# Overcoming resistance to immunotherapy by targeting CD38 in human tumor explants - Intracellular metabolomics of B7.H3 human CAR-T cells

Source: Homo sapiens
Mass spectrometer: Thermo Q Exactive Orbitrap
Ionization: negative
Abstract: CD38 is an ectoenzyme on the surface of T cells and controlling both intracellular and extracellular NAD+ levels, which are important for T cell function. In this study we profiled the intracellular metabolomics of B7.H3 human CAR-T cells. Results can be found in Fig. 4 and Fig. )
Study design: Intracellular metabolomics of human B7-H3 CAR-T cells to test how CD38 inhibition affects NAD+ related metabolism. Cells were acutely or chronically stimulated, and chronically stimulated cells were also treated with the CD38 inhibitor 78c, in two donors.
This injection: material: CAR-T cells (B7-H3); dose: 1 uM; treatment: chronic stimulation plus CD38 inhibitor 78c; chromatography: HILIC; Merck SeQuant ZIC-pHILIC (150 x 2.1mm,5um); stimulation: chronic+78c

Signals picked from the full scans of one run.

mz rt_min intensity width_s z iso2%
177.078 5.05 5.1e5 8 - -
161.046 5.05 5.0e5 5 - -
82.041 5.05 5.0e5 5 - -
152.046 5.05 4.7e5 7 - -
166.062 5.05 4.6e5 7 - -
164.046 5.05 4.5e5 8 - -
113.035 5.05 4.4e5 5 - -
138.067 5.05 4.2e5 9 - -
110.036 5.05 4.2e5 5 - -
97.040 5.05 4.2e5 5 - -
232.924 5.05 4.1e5 8 - -
127.051 5.05 3.5e5 6 - -
191.057 5.05 3.4e5 8 - -
155.046 5.05 3.1e5 26 - -
150.030 5.05 2.9e5 7 - -
232.083 5.05 2.6e5 9 - -
176.046 5.05 2.5e5 8 - -
218.067 5.05 2.5e5 8 - -
135.020 5.05 2.3e5 7 - -
112.040 5.05 2.3e5 53 - -
114.019 5.05 2.3e5 15 - -
194.057 5.05 2.2e5 7 - -
82.030 5.05 2.1e5 71 - -
169.061 5.07 4.5e5 20 - -
197.009 5.09 5.3e5 28 - -
185.093 5.09 5.1e5 14 - -
345.063 5.09 3.7e5 72 - -
277.056 5.09 3.0e5 55 - -
273.072 5.11 4.6e5 82 - -
207.044 5.11 4.5e5 43 - -
166.017 5.11 3.3e5 31 - -
330.063 5.11 1.9e5 42 - -
167.035 5.15 5.7e5 29 - -
197.056 5.15 2.4e5 42 - -
281.077 5.15 2.1e5 41 - -
241.035 5.17 4.4e5 53 - -
293.051 5.17 3.3e5 46 - -
181.050 5.17 1.6e5 39 - -
110.024 5.19 1.3e6 23 1 -
100.040 5.19 5.1e5 21 - -
